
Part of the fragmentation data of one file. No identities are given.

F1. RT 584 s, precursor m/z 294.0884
mz 262.0623 | i 100
mz 294.0886 | i 5
